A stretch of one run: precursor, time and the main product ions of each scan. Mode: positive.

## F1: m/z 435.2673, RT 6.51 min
peak 320.237 I=17
peak 320.738 I=6
peak 413.277 I=100
peak 413.778 I=46
peak 414.279 I=13

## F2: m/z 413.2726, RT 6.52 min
peak 110.058 I=3
peak 116.069 I=3
peak 128.071 I=2
peak 146.081 I=8
peak 159.092 I=6
peak 188.071 I=5
peak 205.097 I=3
peak 239.186 I=2
peak 255.138 I=4
peak 290.714 I=4
peak 319.228 I=2
peak 320.238 I=22
peak 320.739 I=9
peak 321.238 I=3
peak 383.753 I=4
peak 384.254 I=2
peak 404.761 I=3
peak 413.277 I=100

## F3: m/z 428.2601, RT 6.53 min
peak 158.084 I=6
peak 159.091 I=4
peak 227.155 I=9
peak 298.176 I=24
peak 312.170 I=4
peak 313.229 I=18
peak 313.731 I=5
peak 316.166 I=13
peak 376.744 I=5
peak 406.269 I=100
peak 406.769 I=45
peak 407.272 I=10

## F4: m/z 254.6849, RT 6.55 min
peak 103.052 I=21
peak 107.048 I=48
peak 110.071 I=20
peak 112.086 I=13
peak 123.042 I=15
peak 128.105 I=14
peak 130.064 I=11
peak 134.957 I=13
peak 135.045 I=57
peak 152.062 I=22
peak 165.070 I=19
peak 166.075 I=14
peak 167.086 I=27
peak 177.069 I=19
peak 178.073 I=11
peak 195.080 I=24
peak 213.091 I=100
peak 214.095 I=16

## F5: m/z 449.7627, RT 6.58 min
peak 116.070 I=100
peak 126.101 I=18
peak 130.063 I=25
peak 138.127 I=18
peak 142.085 I=18
peak 146.080 I=18
peak 149.023 I=33
peak 159.093 I=60
peak 188.072 I=53
peak 205.097 I=18
peak 218.156 I=23
peak 220.087 I=18
peak 253.170 I=23
peak 256.144 I=20
peak 377.248 I=20
peak 413.277 I=34
peak 419.259 I=67
peak 448.259 I=32

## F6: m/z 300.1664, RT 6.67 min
peak 95.060 I=38
peak 96.080 I=5
peak 98.983 I=100
peak 107.048 I=4
peak 109.074 I=14
peak 134.956 I=6
peak 137.107 I=9
peak 150.079 I=9
peak 165.103 I=31
peak 230.129 I=4
peak 285.148 I=13
peak 300.171 I=32

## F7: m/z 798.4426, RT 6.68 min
peak 138.127 I=4
peak 183.149 I=8
peak 217.134 I=6
peak 223.146 I=4
peak 225.172 I=8
peak 229.154 I=16
peak 265.165 I=11
peak 308.172 I=4
peak 326.180 I=4
peak 362.218 I=6
peak 481.291 I=9
peak 482.294 I=3
peak 551.245 I=3
peak 641.375 I=6
peak 754.458 I=30
peak 755.462 I=12
peak 756.471 I=3
peak 798.447 I=100

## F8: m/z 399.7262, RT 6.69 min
peak 110.059 I=100
peak 111.044 I=11
peak 111.062 I=7
peak 120.080 I=23
peak 128.070 I=9
peak 135.044 I=7
peak 146.081 I=88
peak 147.083 I=7
peak 152.081 I=7
peak 195.149 I=9
peak 198.149 I=7
peak 213.091 I=20
peak 225.172 I=5
peak 229.155 I=23
peak 237.171 I=7
peak 255.138 I=12
peak 378.215 I=6
peak 395.240 I=9

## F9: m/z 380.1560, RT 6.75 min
peak 101.002 I=22
peak 105.069 I=33
peak 114.089 I=22
peak 116.069 I=100
peak 126.104 I=23
peak 130.088 I=19
peak 134.072 I=63
peak 159.094 I=22
peak 188.070 I=25
peak 205.096 I=18
peak 207.134 I=17
peak 227.104 I=18
peak 239.187 I=19
peak 247.155 I=32
peak 286.209 I=18
peak 288.147 I=21
peak 293.161 I=84
peak 361.252 I=25

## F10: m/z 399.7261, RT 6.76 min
peak 100.074 I=6
peak 105.068 I=7
peak 110.059 I=86
peak 111.043 I=11
peak 111.063 I=8
peak 116.071 I=4
peak 120.080 I=13
peak 126.126 I=5
peak 128.071 I=7
peak 134.978 I=8
peak 146.081 I=100
peak 147.086 I=5
peak 203.042 I=5
peak 213.090 I=16
peak 229.156 I=10
peak 255.137 I=12
peak 265.165 I=4

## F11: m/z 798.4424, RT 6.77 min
peak 116.069 I=12
peak 146.080 I=15
peak 183.149 I=20
peak 229.155 I=68
peak 265.169 I=11
peak 302.147 I=12
peak 360.190 I=16
peak 361.191 I=12
peak 397.147 I=16
peak 425.148 I=11
peak 453.234 I=13
peak 481.297 I=13
peak 509.289 I=13
peak 641.371 I=11
peak 754.461 I=37
peak 755.461 I=16
peak 757.457 I=11
peak 798.446 I=100

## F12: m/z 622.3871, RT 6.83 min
peak 120.080 I=28
peak 147.112 I=7
peak 186.088 I=8
peak 213.123 I=35
peak 229.155 I=7
peak 233.165 I=24
peak 234.168 I=7
peak 258.146 I=11
peak 261.160 I=8
peak 275.173 I=14
peak 326.209 I=7
peak 388.256 I=27
peak 389.261 I=6
peak 487.326 I=7
peak 492.318 I=21
peak 492.818 I=12
peak 548.860 I=6
peak 622.394 I=100

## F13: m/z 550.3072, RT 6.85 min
peak 128.070 I=25
peak 140.143 I=27
peak 144.102 I=7
peak 146.081 I=6
peak 170.081 I=36
peak 188.091 I=27
peak 200.164 I=100
peak 201.168 I=14
peak 363.227 I=7
peak 550.314 I=6

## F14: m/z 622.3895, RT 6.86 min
peak 116.070 I=6
peak 120.080 I=35
peak 147.113 I=6
peak 186.089 I=6
peak 213.122 I=11
peak 229.155 I=12
peak 233.164 I=32
peak 257.159 I=9
peak 261.159 I=16
peak 275.171 I=17
peak 326.207 I=11
peak 388.256 I=28
peak 492.316 I=18
peak 492.821 I=6
peak 548.859 I=7
peak 600.409 I=8
peak 601.409 I=6
peak 622.393 I=100

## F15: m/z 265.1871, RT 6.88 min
peak 103.054 I=32
peak 121.064 I=15
peak 151.089 I=13
peak 161.059 I=13
peak 162.055 I=15
peak 165.068 I=19
peak 178.088 I=13
peak 179.084 I=26
peak 191.085 I=22
peak 192.093 I=17
peak 195.111 I=20
peak 205.110 I=13
peak 220.089 I=17
peak 223.064 I=19
peak 249.163 I=19
peak 250.167 I=43
peak 251.058 I=16
peak 265.190 I=100

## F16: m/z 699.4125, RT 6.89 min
peak 113.071 I=18
peak 120.080 I=6
peak 146.080 I=15
peak 154.160 I=16
peak 199.182 I=9
peak 211.143 I=6
peak 229.156 I=7
peak 244.127 I=6
peak 253.166 I=24
peak 254.171 I=7
peak 293.233 I=9
peak 321.229 I=23
peak 326.207 I=12
peak 469.348 I=7
peak 655.427 I=100
peak 656.431 I=37
peak 657.432 I=8
peak 699.415 I=20

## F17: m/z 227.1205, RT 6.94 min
peak 97.968 I=5
peak 104.910 I=6
peak 105.068 I=7
peak 116.048 I=27
peak 120.046 I=5
peak 125.070 I=5
peak 128.061 I=5
peak 134.955 I=14
peak 144.044 I=100
peak 144.073 I=5
peak 145.049 I=8
peak 148.064 I=4
peak 181.098 I=8
peak 186.939 I=5
peak 188.059 I=12
peak 191.085 I=6
peak 202.075 I=5
peak 205.099 I=7

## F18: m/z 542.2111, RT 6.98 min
peak 116.070 I=11
peak 170.079 I=12
peak 229.154 I=10
peak 236.076 I=15
peak 237.063 I=10
peak 239.060 I=15
peak 250.087 I=10
peak 268.099 I=10
peak 292.138 I=12
peak 293.120 I=11
peak 310.148 I=52
peak 311.152 I=10
peak 339.100 I=27
peak 395.163 I=100
peak 396.167 I=27
peak 413.175 I=14
peak 467.188 I=28
peak 542.216 I=14

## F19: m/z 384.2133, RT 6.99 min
peak 105.069 I=8
peak 110.059 I=45
peak 111.062 I=6
peak 128.068 I=4
peak 134.047 I=9
peak 136.974 I=19
peak 146.081 I=33
peak 154.985 I=4
peak 182.049 I=100
peak 183.053 I=11
peak 184.044 I=5
peak 194.049 I=19
peak 250.112 I=58
peak 251.114 I=6
peak 270.123 I=7
peak 382.158 I=5
peak 384.217 I=9

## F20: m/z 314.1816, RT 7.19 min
peak 95.060 I=70
peak 95.083 I=16
peak 109.074 I=36
peak 116.070 I=29
peak 121.075 I=20
peak 123.056 I=16
peak 137.071 I=35
peak 150.077 I=76
peak 151.086 I=28
peak 151.122 I=18
peak 161.107 I=24
peak 162.974 I=17
peak 179.118 I=76
peak 188.047 I=20
peak 273.136 I=29
peak 284.138 I=45
peak 285.148 I=100
peak 286.150 I=31

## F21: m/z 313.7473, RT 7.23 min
peak 95.059 I=29
peak 95.084 I=24
peak 105.071 I=16
peak 109.100 I=29
peak 116.068 I=25
peak 132.101 I=21
peak 136.975 I=29
peak 149.071 I=19
peak 150.077 I=40
peak 161.078 I=17
peak 162.972 I=21
peak 179.116 I=36
peak 188.045 I=29
peak 188.147 I=21
peak 273.134 I=17
peak 274.131 I=20
peak 284.139 I=21
peak 285.148 I=100

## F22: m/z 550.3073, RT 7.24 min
peak 128.070 I=22
peak 140.143 I=27
peak 144.102 I=6
peak 146.081 I=7
peak 170.081 I=41
peak 188.091 I=29
peak 200.164 I=100
peak 201.168 I=15
peak 363.227 I=7
peak 550.311 I=4

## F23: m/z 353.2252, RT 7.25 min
peak 114.089 I=22
peak 116.071 I=10
peak 118.062 I=15
peak 120.081 I=11
peak 126.081 I=13
peak 126.127 I=22
peak 127.131 I=10
peak 136.973 I=14
peak 159.092 I=10
peak 164.128 I=12
peak 166.993 I=10
peak 205.095 I=9
peak 227.104 I=11
peak 246.101 I=10
peak 246.143 I=9
peak 297.155 I=10
peak 343.283 I=13
peak 353.230 I=100

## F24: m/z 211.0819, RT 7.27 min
peak 98.059 I=13
peak 114.092 I=5
peak 115.053 I=36
peak 138.127 I=8
peak 140.050 I=20
peak 141.053 I=5
peak 142.065 I=5
peak 154.073 I=9
peak 166.065 I=9
peak 167.061 I=23
peak 168.067 I=15
peak 169.076 I=100
peak 170.079 I=10
peak 192.068 I=12
peak 193.076 I=85
peak 194.081 I=13

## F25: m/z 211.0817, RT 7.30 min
peak 98.059 I=21
peak 99.063 I=4
peak 114.090 I=8
peak 115.054 I=26
peak 138.125 I=10
peak 139.051 I=4
peak 140.050 I=13
peak 142.066 I=8
peak 154.074 I=8
peak 166.062 I=5
peak 167.060 I=37
peak 168.067 I=22
peak 169.076 I=100
peak 170.079 I=12
peak 183.148 I=7
peak 192.067 I=14
peak 193.076 I=78
peak 194.080 I=14

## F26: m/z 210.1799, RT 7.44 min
peak 96.043 I=41
peak 96.079 I=7
peak 97.051 I=13
peak 98.059 I=63
peak 99.063 I=9
peak 110.060 I=12
peak 114.046 I=6
peak 114.090 I=23
peak 127.086 I=15
peak 138.129 I=20
peak 153.065 I=10
peak 154.073 I=13
peak 168.139 I=100
peak 169.075 I=6
peak 169.141 I=12
peak 170.145 I=7
peak 183.150 I=7
peak 193.076 I=8

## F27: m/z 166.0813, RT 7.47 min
peak 96.044 I=27
peak 98.025 I=27
peak 103.054 I=88
peak 104.992 I=31
peak 105.043 I=32
peak 108.068 I=16
peak 109.012 I=22
peak 118.064 I=16
peak 119.046 I=18
peak 120.080 I=100
peak 121.001 I=18
peak 121.086 I=28
peak 122.082 I=36
peak 123.006 I=26
peak 123.066 I=15
peak 124.059 I=19
peak 148.074 I=20
peak 149.069 I=15

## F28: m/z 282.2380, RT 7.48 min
peak 115.053 I=7
peak 120.079 I=5
peak 154.157 I=5
peak 155.058 I=5
peak 190.078 I=8
peak 191.085 I=49
peak 192.093 I=93
peak 193.097 I=16
peak 202.078 I=20
peak 203.084 I=32
peak 204.091 I=14
peak 205.101 I=12
peak 219.081 I=9
peak 220.088 I=100
peak 221.092 I=15
peak 235.111 I=7
peak 240.195 I=4

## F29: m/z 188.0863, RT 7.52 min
peak 97.968 I=21
peak 98.937 I=24
peak 100.074 I=100
peak 100.931 I=29
peak 101.037 I=25
peak 101.079 I=21
peak 109.083 I=24
peak 111.044 I=28
peak 115.053 I=53
peak 117.058 I=21
peak 118.967 I=22
peak 128.069 I=77
peak 128.941 I=33
peak 132.948 I=27
peak 144.046 I=22
peak 146.071 I=26
peak 148.021 I=37
peak 163.958 I=21

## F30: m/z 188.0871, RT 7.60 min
peak 98.059 I=9
peak 100.075 I=100
peak 100.930 I=11
peak 110.059 I=66
peak 111.043 I=60
peak 112.110 I=8
peak 112.993 I=7
peak 115.053 I=7
peak 120.000 I=9
peak 124.966 I=9
peak 125.966 I=7
peak 128.070 I=65
peak 133.957 I=9
peak 144.082 I=8
peak 146.007 I=8
peak 146.081 I=11
peak 162.055 I=12
peak 164.105 I=16

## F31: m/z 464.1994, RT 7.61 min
peak 111.043 I=2
peak 128.070 I=3
peak 136.974 I=2
peak 138.065 I=2
peak 139.035 I=2
peak 150.051 I=2
peak 159.105 I=2
peak 170.082 I=3
peak 184.030 I=2
peak 207.064 I=2
peak 210.073 I=13
peak 277.123 I=2
peak 283.133 I=3
peak 304.135 I=2
peak 313.129 I=2
peak 424.208 I=2
peak 452.207 I=6
peak 464.204 I=100

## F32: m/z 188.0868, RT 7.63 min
peak 97.965 I=8
peak 98.060 I=8
peak 100.075 I=100
peak 110.059 I=78
peak 111.044 I=65
peak 111.063 I=9
peak 112.075 I=7
peak 118.966 I=7
peak 128.070 I=76
peak 128.936 I=12
peak 129.995 I=8
peak 130.039 I=9
peak 131.959 I=15
peak 133.063 I=11
peak 136.113 I=7
peak 136.972 I=7
peak 163.087 I=24
peak 170.080 I=17

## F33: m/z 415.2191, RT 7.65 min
peak 105.069 I=15
peak 114.090 I=6
peak 117.074 I=5
peak 128.070 I=100
peak 129.075 I=6
peak 130.068 I=5
peak 130.086 I=33
peak 131.089 I=6
peak 137.059 I=8
peak 149.023 I=20
peak 171.150 I=5
peak 196.097 I=5
peak 211.075 I=10
peak 246.113 I=6
peak 288.159 I=25
peak 352.191 I=7
peak 400.152 I=6
peak 415.220 I=12

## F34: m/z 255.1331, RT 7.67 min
peak 101.948 I=37
peak 103.054 I=27
peak 105.033 I=59
peak 105.068 I=19
peak 107.048 I=24
peak 111.042 I=100
peak 127.054 I=20
peak 128.059 I=18
peak 130.064 I=29
peak 134.956 I=58
peak 146.058 I=22
peak 153.069 I=18
peak 153.090 I=54
peak 155.051 I=49
peak 165.069 I=38
peak 190.080 I=25
peak 223.165 I=17
peak 225.092 I=44

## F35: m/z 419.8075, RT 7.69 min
peak 100.074 I=6
peak 114.090 I=100
peak 115.093 I=9
peak 142.085 I=48
peak 143.089 I=5
peak 149.023 I=19
peak 171.149 I=4
peak 185.165 I=27
peak 196.132 I=4
peak 213.160 I=21
peak 230.156 I=9
peak 263.183 I=4
peak 284.202 I=5
peak 301.227 I=21
peak 326.243 I=15
peak 327.247 I=6
peak 400.296 I=42
peak 401.294 I=8

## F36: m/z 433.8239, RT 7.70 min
peak 100.075 I=12
peak 114.090 I=100
peak 115.093 I=14
peak 116.069 I=9
peak 142.085 I=81
peak 143.089 I=9
peak 185.165 I=48
peak 213.160 I=47
peak 214.163 I=13
peak 258.184 I=8
peak 270.186 I=13
peak 287.212 I=13
peak 312.232 I=9
peak 326.245 I=36
peak 329.259 I=20
peak 386.280 I=23
peak 428.327 I=51
peak 429.331 I=26

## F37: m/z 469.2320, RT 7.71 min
peak 142.084 I=5
peak 175.035 I=5
peak 239.061 I=5
peak 241.015 I=6
peak 282.081 I=5
peak 283.065 I=19
peak 324.161 I=8
peak 328.121 I=6
peak 352.155 I=22
peak 353.141 I=8
peak 354.146 I=5
peak 356.151 I=5
peak 370.168 I=100
peak 371.173 I=17
peak 372.172 I=9
peak 379.246 I=5
peak 466.176 I=9
peak 469.235 I=14

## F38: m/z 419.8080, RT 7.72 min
peak 114.090 I=49
peak 142.086 I=48
peak 143.089 I=6
peak 149.023 I=22
peak 185.164 I=43
peak 213.160 I=37
peak 214.162 I=6
peak 227.177 I=8
peak 284.198 I=6
peak 301.227 I=29
peak 313.735 I=9
peak 326.244 I=100
peak 327.245 I=21
peak 374.267 I=8
peak 400.295 I=38
peak 401.298 I=11
peak 416.227 I=6
peak 419.812 I=27

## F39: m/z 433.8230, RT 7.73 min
peak 114.091 I=21
peak 142.086 I=45
peak 143.120 I=4
peak 185.164 I=24
peak 213.159 I=37
peak 214.166 I=6
peak 312.235 I=4
peak 313.225 I=6
peak 326.244 I=100
peak 326.293 I=4
peak 327.245 I=21
peak 327.751 I=6
peak 329.261 I=7
peak 386.278 I=4
peak 425.814 I=6
peak 428.326 I=25
peak 429.333 I=6
peak 433.826 I=17

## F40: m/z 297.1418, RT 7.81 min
peak 95.083 I=28
peak 97.065 I=20
peak 101.003 I=22
peak 105.033 I=31
peak 115.053 I=25
peak 118.922 I=19
peak 191.082 I=24
peak 192.093 I=57
peak 193.100 I=30
peak 203.086 I=44
peak 204.092 I=21
peak 205.099 I=27
peak 211.146 I=18
peak 220.091 I=47
peak 221.095 I=50
peak 250.215 I=32
peak 269.128 I=33
peak 297.146 I=100

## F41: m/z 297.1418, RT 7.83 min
peak 121.063 I=5
peak 123.011 I=5
peak 130.061 I=5
peak 140.033 I=7
peak 155.059 I=4
peak 191.086 I=5
peak 192.069 I=4
peak 193.132 I=4
peak 194.100 I=5
peak 203.083 I=5
peak 205.102 I=4
peak 212.238 I=4
peak 214.181 I=4
peak 216.045 I=4
peak 220.087 I=17
peak 283.277 I=5
peak 294.099 I=4
peak 297.146 I=100

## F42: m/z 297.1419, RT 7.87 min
peak 102.011 I=12
peak 103.055 I=11
peak 105.033 I=12
peak 115.054 I=24
peak 154.056 I=11
peak 156.973 I=11
peak 167.061 I=9
peak 181.012 I=22
peak 192.090 I=20
peak 193.103 I=17
peak 196.052 I=12
peak 220.089 I=41
peak 221.096 I=22
peak 224.047 I=17
peak 239.076 I=13
peak 243.066 I=12
peak 281.043 I=11
peak 282.053 I=100

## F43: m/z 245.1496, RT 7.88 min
peak 95.084 I=16
peak 97.027 I=57
peak 99.043 I=32
peak 105.069 I=26
peak 111.044 I=14
peak 113.059 I=14
peak 115.053 I=19
peak 117.069 I=38
peak 120.080 I=12
peak 123.081 I=15
peak 128.062 I=9
peak 129.069 I=31
peak 131.085 I=39
peak 139.075 I=10
peak 143.085 I=23
peak 155.086 I=11
peak 159.081 I=42
peak 245.153 I=100

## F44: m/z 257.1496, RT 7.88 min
peak 101.948 I=24
peak 105.069 I=27
peak 109.063 I=37
peak 117.069 I=100
peak 127.074 I=33
peak 128.059 I=28
peak 129.070 I=74
peak 130.069 I=21
peak 134.955 I=63
peak 141.070 I=47
peak 142.077 I=29
peak 143.081 I=22
peak 147.080 I=22
peak 155.085 I=36
peak 169.102 I=39
peak 185.093 I=26
peak 197.134 I=35
peak 213.124 I=22

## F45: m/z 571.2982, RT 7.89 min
peak 193.159 I=6
peak 260.160 I=6
peak 294.205 I=10
peak 297.147 I=100
peak 298.151 I=15
peak 553.358 I=5

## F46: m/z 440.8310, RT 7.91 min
peak 114.090 I=100
peak 142.086 I=77
peak 170.081 I=37
peak 185.166 I=56
peak 186.079 I=18
peak 188.072 I=16
peak 188.093 I=15
peak 213.160 I=47
peak 214.163 I=19
peak 229.156 I=16
peak 237.057 I=15
peak 259.188 I=16
peak 282.084 I=13
peak 301.228 I=30
peak 326.212 I=14
peak 326.244 I=64
peak 343.276 I=39
peak 344.277 I=17

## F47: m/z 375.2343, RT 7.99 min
peak 95.050 I=25
peak 106.064 I=100
peak 112.087 I=12
peak 114.093 I=15
peak 118.064 I=15
peak 135.091 I=43
peak 142.028 I=14
peak 154.161 I=17
peak 168.918 I=12
peak 185.166 I=15
peak 188.072 I=27
peak 193.158 I=28
peak 213.091 I=12
peak 255.133 I=15
peak 259.194 I=11
peak 287.213 I=12
peak 322.194 I=17
peak 336.196 I=14

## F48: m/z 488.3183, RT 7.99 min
peak 106.062 I=16
peak 112.039 I=41
peak 135.092 I=100
peak 144.065 I=21
peak 178.032 I=29
peak 185.166 I=20
peak 205.042 I=17
peak 211.142 I=21
peak 213.159 I=33
peak 245.079 I=24
peak 248.175 I=26
peak 251.048 I=21
peak 327.107 I=15
peak 344.132 I=47
peak 345.133 I=18
peak 371.170 I=25
peak 372.169 I=16
peak 386.145 I=40

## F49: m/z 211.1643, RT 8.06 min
peak 95.048 I=13
peak 95.084 I=12
peak 97.028 I=15
peak 97.064 I=20
peak 98.059 I=46
peak 107.084 I=32
peak 109.100 I=21
peak 111.043 I=100
peak 111.080 I=20
peak 113.059 I=43
peak 114.090 I=23
peak 121.064 I=20
peak 125.059 I=24
peak 138.126 I=15
peak 139.075 I=11
peak 195.138 I=96
peak 196.142 I=15
peak 209.153 I=22

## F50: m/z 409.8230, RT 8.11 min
peak 114.090 I=100
peak 140.143 I=30
peak 142.086 I=61
peak 143.085 I=10
peak 185.165 I=21
peak 200.164 I=30
peak 210.183 I=11
peak 213.159 I=17
peak 281.260 I=17
peak 326.245 I=16
peak 328.227 I=45
peak 329.231 I=17
peak 360.253 I=47
peak 361.256 I=15
peak 380.327 I=45
peak 381.330 I=14
peak 406.259 I=21
peak 407.261 I=10

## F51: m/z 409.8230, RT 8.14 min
peak 114.091 I=39
peak 142.085 I=64
peak 185.165 I=39
peak 200.165 I=16
peak 210.185 I=6
peak 213.160 I=67
peak 227.174 I=6
peak 281.259 I=18
peak 303.752 I=21
peak 326.244 I=100
peak 327.248 I=29
peak 328.228 I=18
peak 360.254 I=28
peak 380.327 I=51
peak 381.330 I=23
peak 406.260 I=40
peak 407.263 I=16
peak 409.828 I=27

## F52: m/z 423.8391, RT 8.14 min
peak 100.075 I=4
peak 114.091 I=35
peak 115.094 I=5
peak 142.086 I=51
peak 143.089 I=5
peak 185.164 I=35
peak 186.167 I=5
peak 213.159 I=40
peak 214.163 I=7
peak 309.290 I=14
peak 310.292 I=8
peak 317.766 I=7
peak 326.244 I=100
peak 327.246 I=15
peak 366.311 I=5
peak 408.358 I=41
peak 409.362 I=10
peak 423.842 I=18

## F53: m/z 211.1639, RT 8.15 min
peak 95.085 I=15
peak 97.027 I=16
peak 97.063 I=16
peak 98.059 I=40
peak 99.043 I=15
peak 107.085 I=16
peak 109.100 I=14
peak 111.043 I=100
peak 113.059 I=30
peak 121.064 I=17
peak 125.058 I=19
peak 137.097 I=14
peak 138.128 I=16
peak 139.074 I=16
peak 154.072 I=24
peak 183.149 I=14
peak 195.138 I=81
peak 209.155 I=16

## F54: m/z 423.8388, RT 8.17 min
peak 114.091 I=39
peak 142.086 I=54
peak 185.164 I=34
peak 213.160 I=42
peak 214.162 I=4
peak 227.175 I=5
peak 309.289 I=12
peak 317.769 I=9
peak 318.269 I=4
peak 326.244 I=100
peak 327.247 I=18
peak 408.358 I=35
peak 409.361 I=9
peak 423.843 I=33

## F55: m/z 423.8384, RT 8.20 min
peak 114.091 I=36
peak 142.086 I=36
peak 143.089 I=5
peak 185.164 I=35
peak 213.160 I=40
peak 214.164 I=7
peak 309.290 I=12
peak 317.768 I=12
peak 318.269 I=5
peak 326.244 I=100
peak 327.247 I=18
peak 408.358 I=29
peak 409.361 I=7
peak 423.843 I=33

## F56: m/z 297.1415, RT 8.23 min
peak 105.068 I=100
peak 107.048 I=26
peak 109.100 I=28
peak 115.053 I=46
peak 118.065 I=31
peak 123.005 I=28
peak 137.060 I=55
peak 192.094 I=45
peak 193.096 I=56
peak 202.079 I=28
peak 203.083 I=33
peak 204.087 I=30
peak 205.101 I=26
peak 211.167 I=36
peak 215.106 I=72
peak 220.090 I=69
peak 221.093 I=26
peak 297.145 I=81

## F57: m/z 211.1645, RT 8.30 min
peak 95.049 I=18
peak 95.085 I=37
peak 97.028 I=28
peak 97.063 I=21
peak 98.059 I=31
peak 99.043 I=100
peak 107.048 I=27
peak 107.085 I=22
peak 111.043 I=80
peak 113.058 I=48
peak 123.079 I=48
peak 125.058 I=28
peak 127.075 I=20
peak 137.095 I=14
peak 139.074 I=16
peak 154.073 I=15
peak 195.138 I=48
peak 196.143 I=17

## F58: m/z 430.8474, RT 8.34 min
peak 100.112 I=13
peak 114.091 I=99
peak 130.050 I=23
peak 142.086 I=100
peak 143.089 I=11
peak 185.164 I=61
peak 213.160 I=30
peak 281.259 I=36
peak 323.307 I=48
peak 324.310 I=25
peak 326.244 I=53
peak 327.246 I=15
peak 344.129 I=21
peak 380.327 I=22
peak 386.143 I=17
peak 390.140 I=18
peak 422.373 I=97
peak 423.379 I=17

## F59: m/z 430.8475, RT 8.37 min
peak 114.090 I=27
peak 130.050 I=13
peak 142.085 I=37
peak 185.164 I=38
peak 213.160 I=38
peak 227.173 I=5
peak 323.306 I=17
peak 324.309 I=6
peak 324.774 I=10
peak 326.244 I=100
peak 327.248 I=17
peak 344.133 I=8
peak 380.328 I=5
peak 386.142 I=5
peak 390.139 I=8
peak 422.375 I=48
peak 423.377 I=13
peak 430.853 I=18

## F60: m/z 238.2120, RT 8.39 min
peak 95.084 I=14
peak 96.043 I=4
peak 107.084 I=7
peak 108.080 I=5
peak 109.100 I=4
peak 110.059 I=64
peak 110.097 I=7
peak 111.064 I=7
peak 112.075 I=12
peak 124.075 I=19
peak 138.091 I=29
peak 152.107 I=22
peak 153.112 I=7
peak 196.169 I=40
peak 208.169 I=18
peak 222.185 I=100
peak 223.188 I=16
peak 236.201 I=15

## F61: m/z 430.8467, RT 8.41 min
peak 114.090 I=28
peak 130.050 I=5
peak 142.086 I=35
peak 185.166 I=29
peak 186.168 I=6
peak 213.161 I=44
peak 214.165 I=5
peak 227.175 I=5
peak 323.304 I=15
peak 324.775 I=15
peak 326.243 I=100
peak 327.247 I=17
peak 422.374 I=44
peak 423.374 I=9
peak 430.850 I=9

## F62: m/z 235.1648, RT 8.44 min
peak 107.002 I=9
peak 109.065 I=9
peak 109.101 I=10
peak 110.059 I=24
peak 123.043 I=39
peak 124.075 I=16
peak 136.051 I=15
peak 137.058 I=20
peak 138.090 I=22
peak 151.074 I=12
peak 152.107 I=19
peak 191.086 I=12
peak 196.169 I=20
peak 207.138 I=100
peak 208.145 I=9
peak 222.185 I=39
peak 223.190 I=13
peak 235.168 I=9

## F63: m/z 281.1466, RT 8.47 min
peak 115.053 I=5
peak 129.103 I=6
peak 142.040 I=5
peak 155.059 I=7
peak 178.077 I=5
peak 190.078 I=6
peak 191.085 I=70
peak 192.093 I=100
peak 193.097 I=16
peak 202.078 I=17
peak 203.085 I=30
peak 204.092 I=15
peak 205.100 I=15
peak 219.080 I=10
peak 220.088 I=91
peak 221.091 I=21
peak 235.113 I=9
peak 268.262 I=7

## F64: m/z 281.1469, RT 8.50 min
peak 105.033 I=4
peak 115.055 I=4
peak 142.041 I=4
peak 155.059 I=5
peak 190.078 I=6
peak 191.085 I=65
peak 192.093 I=89
peak 193.097 I=18
peak 202.077 I=22
peak 203.086 I=20
peak 204.093 I=11
peak 205.101 I=20
peak 219.079 I=10
peak 220.088 I=100
peak 221.092 I=19
peak 231.079 I=8
peak 235.114 I=5

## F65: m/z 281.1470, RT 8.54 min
peak 105.034 I=5
peak 115.053 I=8
peak 165.071 I=5
peak 190.077 I=5
peak 191.086 I=64
peak 192.093 I=86
peak 193.097 I=14
peak 202.077 I=22
peak 203.085 I=31
peak 204.093 I=11
peak 205.101 I=14
peak 219.081 I=8
peak 220.088 I=100
peak 221.092 I=20
peak 235.111 I=4

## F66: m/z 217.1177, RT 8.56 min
peak 95.049 I=35
peak 105.069 I=18
peak 111.043 I=39
peak 115.053 I=77
peak 117.068 I=49
peak 121.063 I=20
peak 128.062 I=24
peak 129.069 I=33
peak 131.084 I=68
peak 143.082 I=16
peak 144.097 I=17
peak 153.069 I=51
peak 155.087 I=33
peak 159.081 I=35
peak 165.071 I=29
peak 189.071 I=18
peak 191.085 I=100
peak 191.149 I=19

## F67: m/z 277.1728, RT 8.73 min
peak 105.032 I=5
peak 115.053 I=8
peak 129.069 I=5
peak 142.041 I=8
peak 155.060 I=4
peak 190.078 I=8
peak 191.086 I=55
peak 192.094 I=91
peak 193.096 I=6
peak 202.077 I=19
peak 203.085 I=29
peak 204.092 I=14
peak 205.101 I=14
peak 219.078 I=7
peak 220.088 I=100
peak 221.094 I=11
peak 235.111 I=5
peak 277.177 I=11

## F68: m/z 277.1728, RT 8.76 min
peak 105.032 I=8
peak 142.042 I=8
peak 165.070 I=5
peak 190.076 I=7
peak 191.085 I=58
peak 192.093 I=100
peak 193.096 I=12
peak 202.078 I=21
peak 203.085 I=24
peak 204.092 I=18
peak 205.101 I=10
peak 219.081 I=7
peak 220.088 I=76
peak 221.091 I=15
peak 231.081 I=5
peak 235.112 I=9

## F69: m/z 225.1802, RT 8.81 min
peak 95.048 I=10
peak 95.084 I=24
peak 97.027 I=12
peak 97.063 I=15
peak 99.043 I=38
peak 107.085 I=19
peak 109.064 I=8
peak 109.100 I=11
peak 111.043 I=100
peak 113.059 I=35
peak 121.101 I=8
peak 123.080 I=9
peak 125.059 I=20
peak 127.075 I=11
peak 139.075 I=10
peak 209.154 I=82
peak 210.157 I=15
peak 223.169 I=16

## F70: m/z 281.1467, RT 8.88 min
peak 115.053 I=9
peak 143.047 I=4
peak 190.077 I=8
peak 191.086 I=53
peak 192.093 I=100
peak 193.097 I=14
peak 202.077 I=22
peak 203.085 I=36
peak 204.093 I=15
peak 205.101 I=17
peak 219.081 I=13
peak 220.088 I=97
peak 221.091 I=17
peak 235.113 I=9
peak 277.178 I=22
peak 278.180 I=9

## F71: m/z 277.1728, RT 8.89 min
peak 115.053 I=6
peak 142.041 I=5
peak 165.071 I=5
peak 190.078 I=5
peak 191.085 I=48
peak 192.093 I=77
peak 193.097 I=10
peak 202.078 I=16
peak 203.085 I=21
peak 204.093 I=15
peak 205.100 I=12
peak 219.082 I=9
peak 220.088 I=100
peak 221.092 I=10
peak 235.112 I=8
peak 277.177 I=73

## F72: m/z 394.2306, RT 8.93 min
peak 109.100 I=20
peak 116.033 I=31
peak 136.931 I=25
peak 140.069 I=17
peak 149.022 I=100
peak 162.054 I=18
peak 192.102 I=21
peak 193.085 I=19
peak 220.095 I=21
peak 237.059 I=33
peak 268.101 I=18
peak 280.294 I=19
peak 283.065 I=19
peak 320.130 I=42
peak 321.132 I=17
peak 328.122 I=31
peak 338.140 I=36
peak 353.146 I=17

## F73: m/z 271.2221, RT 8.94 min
peak 95.084 I=85
peak 99.043 I=45
peak 105.071 I=72
peak 107.084 I=44
peak 116.058 I=55
peak 117.070 I=100
peak 121.064 I=55
peak 122.103 I=46
peak 125.058 I=46
peak 159.079 I=91
peak 160.082 I=67
peak 167.146 I=45
peak 193.097 I=56
peak 196.093 I=61
peak 197.129 I=89
peak 209.195 I=49
peak 219.176 I=54
peak 226.939 I=59

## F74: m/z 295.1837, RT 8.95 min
peak 105.033 I=38
peak 105.070 I=39
peak 108.973 I=32
peak 115.052 I=43
peak 117.067 I=29
peak 120.079 I=37
peak 138.963 I=36
peak 158.964 I=29
peak 181.038 I=29
peak 192.094 I=35
peak 195.138 I=100
peak 203.086 I=29
peak 205.098 I=27
peak 219.086 I=27
peak 220.090 I=33
peak 221.099 I=34
peak 225.185 I=36
peak 279.194 I=27

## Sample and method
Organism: Photorhabdus or Xenorhabdus
Mass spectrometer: impact
Preparation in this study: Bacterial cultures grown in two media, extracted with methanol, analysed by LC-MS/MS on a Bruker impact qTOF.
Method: Bruker impact qTOF LC-MS/MS
Extract: methanol
Material: bacterial culture extract
Data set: PhotoXeno Thai screen
